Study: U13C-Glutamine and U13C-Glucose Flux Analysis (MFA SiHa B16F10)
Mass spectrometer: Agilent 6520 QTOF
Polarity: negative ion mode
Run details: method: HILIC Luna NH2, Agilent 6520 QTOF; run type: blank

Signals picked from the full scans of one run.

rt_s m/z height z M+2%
1508 196.989 8.5e2 - -
1508 198.952 8.3e2 - -
1509 273.883 1.7e3 - -
1509 275.883 1.4e3 - -
1509 690.764 1.2e3 - -
1509 374.861 7.9e2 - -
1511 478.838 1.7e3 - -
1511 672.754 1.2e3 - -
1511 778.770 8.7e2 - -
1512 551.817 1.6e3 - -
1512 417.871 8.1e2 - -
1513 295.890 1.1e3 - -
1513 193.056 1.0e3 - -
1514 699.795 1.3e3 - -
1514 285.093 1.0e3 - -
1514 157.123 7.9e2 - -
1515 561.812 1.3e3 - -
1515 208.072 1.1e3 - -
1516 379.908 1.6e3 - -
1516 312.987 1.5e3 - -
1516 150.936 1.3e3 - -
1516 449.290 1.3e3 - -
1516 350.911 1.2e3 - -
1517 317.890 1.3e3 - -
1517 422.861 8.5e2 - -
1517 562.828 8.0e2 - -
1518 654.750 8.1e2 - -
1518 624.818 7.5e2 - -
1519 253.019 1.8e3 - -
1519 320.884 9.5e2 - -
1519 296.881 8.9e2 - -
1519 345.010 8.1e2 - -
1519 698.772 7.5e2 - -
1520 374.852 1.1e3 - -
1521 176.974 8.7e2 - -
1521 778.778 8.7e2 - -
1522 350.907 9.8e2 - -
1522 270.885 9.7e2 - -
1522 882.745 9.4e2 - -
1522 631.797 8.0e2 - -
1523 177.042 1.1e3 - -
1523 285.097 1.0e3 - -
1523 582.808 8.5e2 - -
1524 716.761 1.5e3 - -
1524 314.883 1.3e3 - -
1524 598.820 1.1e3 - -
1524 381.903 1.0e3 - -
1525 432.267 8.3e2 - -
1525 814.745 7.4e2 - -
1526 253.023 1.6e3 - -
1526 726.787 1.2e3 - -
1526 956.982 9.4e2 - -
1526 423.270 7.4e2 - -
1527 120.038 8.5e2 - -
1528 813.747 8.6e2 - -
1528 175.959 8.5e2 - -
1528 235.924 7.8e2 - -
1529 275.882 1.7e3 - -
1529 521.847 1.3e3 - -
1530 516.810 1.7e3 - -
1530 736.769 1.1e3 - -
1530 543.845 1.0e3 - -
1530 330.902 7.4e2 - -
1531 350.909 1.0e3 - -
1531 698.760 1.0e3 - -
1531 313.901 7.8e2 - -
1531 460.830 7.6e2 - -
1532 350.867 1.6e3 - -
1532 233.044 1.3e3 - -
1532 254.956 1.2e3 - -
1532 786.764 9.7e2 - -
1532 198.949 8.4e2 - -
1532 196.996 7.9e2 - -
1534 613.786 1.5e3 - -
1534 264.009 1.2e3 - -
1534 340.899 9.8e2 - -
1535 699.795 1.4e3 - -
1535 543.851 8.3e2 - -
1536 459.830 1.3e3 - -
1536 417.871 1.1e3 - -
1536 538.805 1.1e3 - -
1536 373.863 7.7e2 - -
1536 437.970 7.4e2 - -
1537 356.995 1.6e3 - -
1537 255.232 9.1e2 - -
1537 788.751 7.8e2 - -
1538 392.851 8.1e2 - -
1539 350.861 1.7e3 - -
1539 350.911 1.1e3 - -
1539 475.034 9.9e2 1 -
1539 277.120 7.6e2 - -
1539 503.834 7.6e2 - -
1540 838.745 1.5e3 - -
1540 614.784 1.2e3 1 -
1541 314.881 1.6e3 - -
1541 555.816 8.2e2 - -
1541 390.962 8.0e2 - -
1542 195.032 1.3e3 - -
1542 295.889 1.3e3 - -
1542 168.963 1.2e3 - -
